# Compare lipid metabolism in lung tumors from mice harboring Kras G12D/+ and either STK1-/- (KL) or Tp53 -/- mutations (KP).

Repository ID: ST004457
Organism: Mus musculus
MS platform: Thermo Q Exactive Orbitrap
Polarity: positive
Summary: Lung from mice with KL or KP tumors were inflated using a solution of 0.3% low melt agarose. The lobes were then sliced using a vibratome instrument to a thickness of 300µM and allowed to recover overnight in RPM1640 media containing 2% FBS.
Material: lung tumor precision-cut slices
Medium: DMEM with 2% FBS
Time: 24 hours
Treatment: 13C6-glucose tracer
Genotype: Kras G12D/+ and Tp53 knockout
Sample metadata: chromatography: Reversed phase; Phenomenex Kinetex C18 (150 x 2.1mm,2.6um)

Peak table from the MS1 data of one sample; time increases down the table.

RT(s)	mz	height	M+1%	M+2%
973	1016.709	2.6e6	63	26
973	1042.786	7.4e5	-	-
973	682.689	2.3e6	39	-
973	1581.409	6.4e5	100	68
974	999.732	1.8e6	-	-
974	664.678	1.8e6	57	-
974	931.793	6.7e5	-	-
974	1052.917	2.9e6	44	-
974	1013.698	1.1e6	78	41
974	666.686	8.1e5	-	-
975	997.727	4.9e6	-	-
975	881.741	1.3e6	-	-
975	684.695	1.2e6	49	-
975	969.732	7.5e5	-	-
975	667.689	6.3e5	61	-
975	1037.802	1.2e6	65	-
975	881.760	8.9e5	-	-
976	953.757	3.7e6	-	-
976	1449.978	8.0e5	-	-
977	998.729	3.6e6	-	-
977	1445.022	1.4e6	88	-
977	915.777	1.4e6	-	-
977	1427.995	1.3e6	78	43
977	1025.790	1.2e6	90	-
977	565.555	1.0e6	-	-
977	1003.745	8.3e5	-	-
977	854.710	7.3e5	-	-
977	577.519	1.7e6	45	-
977	550.482	6.3e5	-	-
978	953.836	3.5e6	-	-
978	636.665	3.0e6	47	27
978	954.759	2.4e6	42	-
978	883.748	2.1e6	67	24
978	712.603	1.7e6	-	-
978	940.808	1.1e6	-	-
978	570.524	7.4e5	-	-
978	889.771	5.9e5	-	-
978	950.720	3.1e6	-	-
978	704.691	3.0e6	56	16
978	956.846	2.2e6	-	-
978	686.681	2.1e6	53	-
978	1447.030	6.9e5	-	-
978	960.776	6.8e5	-	-
978	1450.981	5.8e5	-	-
979	850.758	4.5e6	-	-
979	999.820	2.8e6	40	14
979	857.783	2.5e6	-	-
979	851.762	4.0e6	56	90
979	855.778	3.1e6	-	-
979	860.797	2.6e6	-	-
979	948.715	1.3e6	-	-
980	951.723	1.9e6	43	-
980	929.799	1.0e6	-	-
980	877.761	6.5e5	-	-
981	849.695	2.6e6	67	-
981	856.780	2.2e6	-	-
981	684.614	8.2e5	-	-
981	998.816	4.0e6	-	-
982	852.704	3.7e6	-	-
982	861.801	3.3e6	53	-
982	928.796	2.0e6	-	-
982	841.765	1.2e6	58	-
982	979.764	1.0e6	-	-
982	914.765	8.2e5	-	-
982	977.758	3.1e6	-	-
982	947.710	1.5e6	-	-
982	916.780	8.7e5	35	-
982	865.668	8.3e5	-	-
983	809.733	6.5e6	50	18
983	909.810	5.8e6	-	-
983	952.833	5.3e6	-	-
983	806.723	3.4e6	60	30
983	919.717	2.8e6	67	-
983	853.707	2.0e6	-	-
983	874.729	1.7e6	57	-
983	941.808	1.4e6	51	29
983	908.776	9.8e5	-	-
983	913.763	9.2e5	-	-
983	993.732	8.6e5	61	-
983	877.736	7.8e5	-	-
984	789.778	2.3e6	-	-
984	784.761	1.8e6	-	-
984	928.726	1.3e6	-	-
984	863.746	1.2e6	76	-
984	893.796	6.0e5	-	-
984	776.734	2.3e6	-	-
984	925.777	1.1e6	-	-
985	924.713	4.1e6	-	-
985	978.761	2.3e6	-	-
985	957.849	1.8e6	-	-
985	799.812	9.7e5	69	83
985	589.517	9.3e5	51	-
985	779.744	4.0e6	62	96
985	777.738	3.8e6	-	-
985	783.758	3.4e6	-	-
985	785.765	2.7e6	67	86
985	867.811	2.7e6	-	-
985	791.785	2.4e6	54	78
985	795.798	1.7e6	60	86
985	586.568	1.6e6	-	-
